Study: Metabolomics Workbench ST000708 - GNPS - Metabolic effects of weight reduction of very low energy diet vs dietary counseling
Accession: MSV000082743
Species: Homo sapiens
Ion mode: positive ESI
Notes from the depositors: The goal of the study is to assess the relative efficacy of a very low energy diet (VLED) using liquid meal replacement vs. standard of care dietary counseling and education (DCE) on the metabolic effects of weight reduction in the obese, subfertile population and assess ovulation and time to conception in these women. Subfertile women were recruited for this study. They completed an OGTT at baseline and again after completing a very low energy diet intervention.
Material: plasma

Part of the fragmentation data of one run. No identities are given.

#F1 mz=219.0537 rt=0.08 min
203.131;4.2,159.026;29.2,158.989;14.4,157.047;2.0,98.972;100.0,71.951;2.5,54.988;6.8

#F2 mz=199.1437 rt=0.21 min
181.116;9.4,181.076;8.2,180.967;14.7,158.005;14.2,157.967;100.0,157.131;12.0,157.092;32.0,157.084;9.0,157.058;10.7,139.085;12.6,139.002;8.2,138.962;20.3,116.942;26.2,115.051;8.9,113.982;18.4,98.971;38.2,98.956;45.3,97.993;6.9,85.935;7.1,85.040;6.4,78.949;6.8,57.934;25.4

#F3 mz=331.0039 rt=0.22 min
331.003;100.0,314.151;28.4,312.919;9.5,286.994;11.3,271.054;11.3,270.983;6.3,270.953;5.0,270.928;6.3,254.988;6.4,252.998;34.6,228.846;6.9,210.953;9.7,206.084;5.8,176.989;37.3,174.990;25.5,150.934;5.6,150.026;5.8,149.024;26.6,100.991;7.7,98.985;96.1,92.059;9.2,91.056;12.2

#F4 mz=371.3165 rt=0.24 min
355.083;10.9,354.365;54.4,353.156;14.5,311.024;18.1,310.991;13.6,310.982;22.7,292.976;22.0,292.884;8.8,266.996;16.8,250.972;20.4,245.155;12.1,241.177;28.9,232.959;19.6,147.067;63.1,129.054;100.0,111.045;42.7,101.065;14.9,88.111;7.2,71.085;8.1,59.062;16.8,57.071;7.8,55.061;11.4

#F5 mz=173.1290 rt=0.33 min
156.077;4.5,155.104;3.4,155.079;5.7,155.062;10.2,145.090;59.2,137.054;2.1,131.076;100.0,113.945;6.8,113.058;2.9,113.053;3.9,109.096;4.3,102.053;20.7,99.089;5.9,89.031;43.4,85.030;3.4,67.056;2.2,58.065;11.8,56.051;15.3

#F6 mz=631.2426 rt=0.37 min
631.236;100.0,613.207;16.1,570.989;13.0,532.804;13.8,466.950;10.5,336.880;9.9,334.899;8.9,334.883;9.9,316.915;11.6,300.144;7.5,299.138;36.8,294.866;34.2,293.885;13.0,292.876;30.7,270.818;8.9,238.914;12.6,236.917;21.7,234.920;30.3,138.937;14.0,136.937;14.4,114.894;15.7,112.893;14.8

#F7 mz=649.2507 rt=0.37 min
649.248;61.8,564.750;29.9,551.219;44.3,550.769;44.3,546.776;29.4,496.897;42.1,488.830;34.8,469.210;68.2,450.798;80.2,371.038;24.3,334.889;40.3,317.927;39.3,310.865;27.7,310.845;27.7,299.139;40.8,294.866;32.4,292.873;100.0,235.925;29.0,234.921;26.5,218.946;25.6,136.942;52.6,112.900;46.8

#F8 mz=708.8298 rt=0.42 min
708.828;65.3,626.833;3.1,610.848;100.0,528.848;14.8,512.874;69.5,430.873;8.0,414.898;38.9,332.894;51.7,316.921;54.2,234.915;50.8,218.942;13.3,136.940;21.8

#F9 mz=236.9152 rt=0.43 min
236.915;38.8,138.938;100.0,136.940;54.6

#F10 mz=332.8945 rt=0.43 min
332.895;28.4,234.917;77.1,136.939;100.0

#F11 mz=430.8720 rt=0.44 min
430.876;29.4,414.318;2.4,332.893;96.3,331.846;2.6,234.917;100.0,168.951;2.3,136.940;83.6,112.914;2.3

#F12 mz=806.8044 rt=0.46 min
746.757;100.0,648.838;46.6,417.927;56.1,176.881;73.0,114.894;9.8

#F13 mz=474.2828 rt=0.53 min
474.284;100.0,421.303;2.3,414.210;10.0,88.112;53.8,88.077;3.5

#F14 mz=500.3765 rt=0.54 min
500.382;100.0,483.354;58.4,465.353;4.7,447.369;1.8,447.348;6.9,429.346;4.2,411.342;1.7,387.176;2.8,349.259;3.0,291.224;1.6,291.214;4.9,233.190;1.3,233.171;6.2,175.133;10.3,117.091;6.8,115.076;1.7,59.051;5.1

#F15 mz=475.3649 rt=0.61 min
475.363;100.0,416.216;5.4,415.278;4.0,415.249;1.8,415.213;3.9,376.260;57.5,355.070;1.4,293.182;1.2,292.203;1.9,275.173;1.2,209.118;1.2,120.085;1.9,119.087;1.8,100.113;5.0,88.114;5.6,59.065;1.5

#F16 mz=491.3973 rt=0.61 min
473.372;25.7,431.326;6.1,431.254;23.7,431.237;66.3,409.181;29.9,409.159;100.0,116.143;74.5

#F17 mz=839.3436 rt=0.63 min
839.346;15.6,464.371;11.4,463.365;8.2,453.167;100.0,425.141;17.1

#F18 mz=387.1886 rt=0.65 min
387.193;100.0,331.131;88.7,275.068;9.0,231.076;4.8,227.048;2.3,175.015;27.1,105.069;13.4

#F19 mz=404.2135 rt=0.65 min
404.217;10.7,387.193;100.0,331.131;66.8,275.069;6.2,231.079;4.0,175.014;18.7,121.064;3.0,105.070;4.5

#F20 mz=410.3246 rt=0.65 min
393.317;4.6,375.291;14.2,357.280;100.0,339.268;11.4,321.263;3.1,275.204;4.9,247.168;2.1,235.162;2.0,229.188;2.3,215.182;4.8,175.147;2.6,147.117;2.5

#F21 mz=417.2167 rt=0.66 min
417.218;100.0,357.282;1.8,357.268;1.2,343.172;1.2,312.930;3.3,297.178;2.7,296.966;1.6,296.901;2.1,137.092;3.6,136.099;1.8,135.082;1.1,121.092;6.2,120.090;23.2,120.067;1.0,119.086;39.9,92.058;2.7,91.057;1.8,86.035;0.9

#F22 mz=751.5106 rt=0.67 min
751.509;34.0,437.190;34.3,376.261;100.0

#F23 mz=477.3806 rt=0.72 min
477.379;100.0,475.879;1.1,460.371;1.4,460.347;0.6,460.279;0.6,459.355;0.7,441.347;1.2,421.135;0.6,421.112;0.6,417.181;1.6,415.151;1.0,394.208;1.0,393.081;0.7,390.247;1.0,378.257;0.5,378.185;0.5,377.267;0.8,293.199;0.6,282.248;0.8,102.129;26.4,88.123;1.4,60.083;0.7

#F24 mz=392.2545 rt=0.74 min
392.258;100.0,375.243;1.8,374.313;3.6,374.239;37.2,356.330;1.7,356.302;1.3,332.049;9.9,331.037;3.8,309.157;1.2,308.195;41.3,290.180;3.7,271.935;6.2,262.156;1.5,224.138;7.2,207.113;7.7,168.043;3.0,167.034;3.2,150.026;21.9,149.023;23.8,127.089;1.3,88.114;1.5,57.076;4.7

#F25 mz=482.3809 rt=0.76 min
482.383;30.4,465.358;83.9,465.123;6.8,464.356;5.4,447.347;100.0,429.335;65.4,419.354;13.1,411.319;24.9,401.343;43.0,393.323;13.0,393.304;4.3,387.327;6.9,345.276;3.5,340.236;5.6,315.219;5.0,305.237;4.7,303.230;7.1,291.235;7.7,285.247;4.8,279.235;5.2,265.215;3.6,185.137;5.9

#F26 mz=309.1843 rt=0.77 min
267.139;16.7,253.149;16.2,208.162;44.1,207.141;14.7,175.158;13.5,161.096;25.9,133.101;100.0,93.071;19.7,85.042;28.2

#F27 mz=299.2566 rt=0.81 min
281.243;28.8,281.220;8.8,264.200;4.2,263.241;21.2,249.185;6.2,243.062;52.5,239.131;22.2,201.200;7.4,198.116;8.3,187.001;100.0,181.159;8.8,180.976;5.3,179.058;3.5,145.102;7.8,137.097;3.1,130.939;66.9,123.116;4.3,96.951;28.8,69.070;3.3,67.060;9.6,57.075;5.4,55.055;4.4

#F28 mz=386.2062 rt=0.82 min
386.206;13.1,369.277;2.5,369.183;100.0,351.241;5.0,327.011;2.4,319.250;2.4,313.120;93.7,283.098;5.0,257.061;10.3,227.050;2.2,175.013;7.8,147.116;4.4,83.049;7.4

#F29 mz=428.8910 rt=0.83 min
428.890;100.0,411.330;3.4,383.329;3.6,369.184;7.4,369.162;1.3,368.995;16.0,368.869;2.6,318.922;41.1,313.119;8.0,279.022;1.7,208.952;38.5,175.015;0.9,98.985;44.9,80.976;2.1,75.006;3.0

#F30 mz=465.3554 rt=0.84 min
463.837;5.6,448.327;6.9,448.204;21.5,448.114;5.5,447.347;100.0,429.337;66.8,419.339;8.0,411.325;25.5,405.343;5.2,405.248;18.3,405.160;29.8,401.366;6.5,401.336;14.3,393.309;16.3,387.328;27.3,361.230;10.3,349.090;21.0,319.261;10.1,305.248;6.8,293.034;9.6,291.225;5.5,285.225;11.0

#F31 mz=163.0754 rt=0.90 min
163.077;94.2,147.077;8.3,119.051;4.1,117.068;2.5,105.035;100.0,103.094;28.1,102.094;11.7,77.040;56.2,61.053;5.1,60.046;12.4,53.041;2.8,51.032;2.2,51.026;5.6

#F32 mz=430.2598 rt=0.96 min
430.255;80.7,413.229;7.7,384.337;5.6,371.212;4.2,369.996;6.5,333.300;6.2,328.998;3.9,310.229;2.9,272.172;3.6,259.085;2.6,250.170;4.3,235.215;3.3,102.138;3.8,89.119;2.0,88.113;100.0

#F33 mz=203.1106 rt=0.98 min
203.114;31.5,185.095;3.5,185.045;4.2,175.077;4.1,161.967;9.8,161.107;5.9,161.095;24.8,155.089;11.5,145.059;5.6,143.057;74.4,143.015;17.2,125.045;13.8,119.022;5.0,102.093;24.4,101.975;6.2,101.953;4.7,101.009;82.2,83.000;100.0,60.049;3.2

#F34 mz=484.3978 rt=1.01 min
484.402;37.8,467.376;88.3,467.327;6.1,449.363;56.6,431.354;100.0,429.980;3.1,424.143;2.9,421.371;7.4,421.354;6.3,413.342;41.2,403.358;46.0,395.329;8.3,389.343;11.8,385.344;5.2,383.358;2.3,371.330;3.1,333.275;4.2,305.248;4.5,291.240;2.6,281.251;2.4,279.236;2.2,277.210;2.3

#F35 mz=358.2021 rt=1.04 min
341.194;3.7,341.185;2.2,341.094;100.0,340.017;3.7,313.142;5.7,277.145;2.7,256.995;2.6,256.967;16.5,229.047;5.4,228.101;3.6,152.065;8.4,149.027;3.4

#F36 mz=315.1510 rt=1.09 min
298.267;53.8,298.249;9.0,297.246;13.4,282.048;14.5,260.853;4.2,256.978;25.0,255.240;20.7,207.090;46.1,206.098;11.2,206.087;12.4,195.044;7.3,151.030;43.6,150.036;13.8,150.023;56.2,149.063;6.3,149.023;91.5,121.100;11.4,98.978;7.8,93.066;9.2,92.057;30.7,91.054;100.0,59.062;8.0

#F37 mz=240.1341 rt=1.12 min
240.135;100.0,198.130;1.3,198.107;5.1,198.085;9.7,182.132;1.8,164.074;1.2,157.978;5.1,156.079;2.8,153.074;2.2,149.026;4.9,138.969;1.6,133.081;1.6,129.947;1.5,127.087;56.9,115.011;1.9,113.070;1.9,105.068;1.8,85.041;32.3,84.079;6.4

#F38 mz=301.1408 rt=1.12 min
301.143;100.0,284.230;4.0,284.198;2.7,283.230;10.7,245.062;2.5,241.038;6.2,240.987;6.2,181.019;2.1,180.979;55.7,98.974;2.4,57.072;2.7

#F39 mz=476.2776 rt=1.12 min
458.278;50.1,458.261;33.4,335.281;28.6,335.254;100.0,310.151;27.5,307.108;6.8,221.081;5.8

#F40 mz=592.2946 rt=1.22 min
590.423;8.2,590.387;4.9,582.297;4.9,582.268;6.5,574.300;4.8,562.807;4.8,562.333;5.3,562.299;60.3,546.226;4.7,533.252;100.0,532.325;6.2,532.265;70.6,532.024;6.2,531.255;10.9,507.238;12.2,476.256;25.3,476.239;17.7,473.192;12.7,417.186;17.9,409.256;6.8,293.182;7.3,104.107;24.3

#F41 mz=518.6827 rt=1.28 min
456.169;80.1,455.193;100.0,417.340;38.3,184.076;50.8

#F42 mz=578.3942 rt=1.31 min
578.393;13.8,520.339;100.0,502.333;8.5,184.074;12.1,104.107;2.5

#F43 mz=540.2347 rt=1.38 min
523.419;7.3,522.425;27.9,522.241;3.6,510.782;6.4,505.414;9.2,504.410;11.4,503.340;6.1,502.328;3.9,487.371;4.9,482.323;5.5,479.187;100.0,469.384;4.9,468.383;7.1,457.204;3.5,456.183;7.5,455.187;5.7,437.199;4.7,392.365;7.1,376.374;3.6,343.194;8.8,184.074;3.1,104.107;7.7

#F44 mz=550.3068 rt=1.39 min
542.321;7.0,533.440;6.9,533.373;11.6,533.250;53.8,520.329;13.7,515.409;9.1,507.246;93.7,491.297;36.7,491.268;100.0,489.243;18.8,489.216;13.3,483.250;8.8,447.246;27.6,430.130;12.5,410.181;11.2,387.289;11.8,367.287;9.6,361.269;9.5,221.082;17.9,203.014;12.9,119.088;18.1,104.107;25.3

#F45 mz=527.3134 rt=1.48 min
527.318;100.0,510.366;6.1,510.326;6.8,509.297;3.4,502.354;4.5,502.327;5.6,497.779;6.7,484.262;3.3,478.322;3.1,475.247;2.6,469.334;2.6,468.295;5.6,468.267;6.5,467.299;2.6,467.159;2.6,319.189;2.1,299.106;2.1,240.094;2.3,184.071;15.1,162.947;5.0,104.104;2.4,59.064;2.6

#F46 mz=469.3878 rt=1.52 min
469.390;100.0,451.378;9.0,451.362;2.1,433.370;80.3,415.358;64.1,409.371;3.3,405.371;6.6,397.348;9.5,391.357;5.3,387.363;2.3,367.358;7.3,349.347;3.9,349.163;5.4,331.337;2.7,317.288;2.4,309.244;3.3,303.271;2.3,291.233;15.3,263.237;3.2,246.160;2.0,175.149;2.0,133.099;2.3

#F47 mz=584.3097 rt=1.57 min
584.312;100.0,567.467;3.9,566.283;1.6,549.459;4.2,549.434;1.2,535.273;1.1,531.442;3.5,525.250;9.7,525.230;7.1,524.351;1.9,524.329;3.0,524.267;2.0,521.469;1.1,518.321;4.1,497.342;37.3,496.336;8.2,479.330;3.1,421.253;1.9,421.228;10.3,184.073;3.1,184.063;1.5,104.107;4.9

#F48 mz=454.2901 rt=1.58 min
454.296;87.5,436.285;23.0,393.233;2.3,391.350;4.1,313.275;100.0,282.282;6.4,155.013;3.5

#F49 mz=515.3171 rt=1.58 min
515.314;100.0,513.675;1.6,486.269;1.3,485.779;5.1,478.328;15.3,478.272;1.3,478.252;2.3,476.784;1.5,431.189;4.9,419.256;1.2,419.192;2.0,419.170;1.0,375.161;1.2,313.272;4.5,295.197;1.0,286.947;1.3,240.101;1.9,192.959;1.0,184.072;1.5,162.947;2.8,104.107;8.8,86.098;1.6

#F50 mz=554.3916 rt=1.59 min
554.396;12.2,496.339;100.0,478.337;6.7,184.071;10.6,104.106;2.6

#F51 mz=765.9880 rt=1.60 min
765.986;21.1,519.338;3.3,519.311;4.7,518.322;100.0,460.233;2.9,459.247;27.5

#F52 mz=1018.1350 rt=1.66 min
1018.137;100.0,991.742;0.5,991.678;1.0,523.359;2.2,522.351;5.0,518.326;1.6,504.343;0.7,497.339;1.8,496.339;10.4,478.328;1.3,184.072;2.5,104.106;1.3

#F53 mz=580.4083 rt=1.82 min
580.406;25.6,522.357;100.0,504.345;6.9,440.255;9.3,439.754;3.9,184.073;15.2,104.106;2.8

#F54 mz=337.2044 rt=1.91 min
335.150;11.4,320.312;8.7,320.299;22.7,319.230;6.6,319.194;100.0,302.294;10.2,295.215;7.4,295.179;6.0,295.147;8.4,277.017;8.4,254.150;17.1,253.067;5.6,236.141;22.8,225.035;5.6,216.947;21.0,212.135;6.2,205.053;6.7,194.093;8.7,185.009;10.1,170.996;16.8,156.977;5.9,84.082;5.7

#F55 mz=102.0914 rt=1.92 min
102.093;69.6,60.084;7.2,60.047;100.0,58.070;2.3

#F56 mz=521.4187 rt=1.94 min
521.417;90.1,510.367;11.6,503.436;15.7,503.410;100.0,492.345;35.4,477.218;15.3,476.314;11.4,476.284;5.7,467.387;28.9,465.185;26.4,461.235;5.6,461.206;13.9,419.436;7.2,405.388;5.3,401.202;10.4,401.184;15.5,391.360;8.6,359.296;9.9,319.204;12.5,184.076;17.4,147.122;5.3,104.111;5.3

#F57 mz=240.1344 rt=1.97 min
240.135;100.0,223.093;2.4,198.117;4.1,198.096;4.5,198.083;2.8,180.981;2.2,171.081;2.2,164.076;2.5,157.101;1.3,156.084;1.3,156.074;1.7,156.045;1.8,149.025;5.8,127.087;62.4,115.014;2.0,114.029;1.6,85.041;33.4,84.084;3.2

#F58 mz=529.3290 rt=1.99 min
529.329;100.0,527.642;1.0,500.292;0.8,499.818;0.7,499.791;2.8,493.283;1.1,492.345;12.2,492.287;1.4,492.271;0.9,490.784;0.9,470.269;1.4,445.205;4.1,433.223;1.0,433.200;1.6,327.288;2.9,316.942;1.1,286.940;0.9,240.106;0.9,236.985;0.8,162.946;2.5,104.107;7.2,86.100;0.9

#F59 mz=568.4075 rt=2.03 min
568.410;14.9,510.354;100.0,492.345;7.0,184.073;10.1,104.108;2.0

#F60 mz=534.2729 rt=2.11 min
532.654;5.4,517.209;2.3,489.216;11.6,478.215;2.5,475.303;7.8,475.266;47.9,475.223;5.1,474.269;4.3,474.247;8.7,433.199;6.0,433.155;100.0,377.096;13.9,356.234;2.5,335.188;4.0,321.032;5.2,271.208;3.3,147.119;2.0,104.109;3.6,102.093;3.0

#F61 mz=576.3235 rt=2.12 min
576.324;100.0,574.463;0.9,559.488;3.6,559.396;3.0,558.461;3.5,541.469;0.9,531.272;2.4,516.373;1.1,516.338;1.8,516.286;0.9,514.205;1.3,502.322;0.9,475.313;1.5,456.158;6.3,453.194;1.7,433.162;2.5,412.183;3.3,412.162;1.3,411.172;1.6,184.077;0.9,119.087;2.4,88.113;28.4

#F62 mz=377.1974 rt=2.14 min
377.200;100.0,335.207;1.8,335.186;1.8,321.029;5.4,317.189;2.7,317.042;3.6,295.197;28.6,256.964;55.9,252.162;2.4,223.042;2.3,205.036;2.2,147.024;4.9,98.977;2.0

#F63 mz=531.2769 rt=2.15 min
531.271;100.0,513.318;4.8,495.428;2.4,495.352;5.5,490.322;1.6,487.380;3.1,472.334;2.3,472.292;35.1,471.337;2.6,471.304;5.4,471.166;2.3,411.089;1.4,397.199;5.4,348.316;2.2,342.308;2.0,307.110;8.2,289.143;4.8,181.094;1.4,133.076;1.2,133.064;4.3,119.110;1.3,119.085;29.5
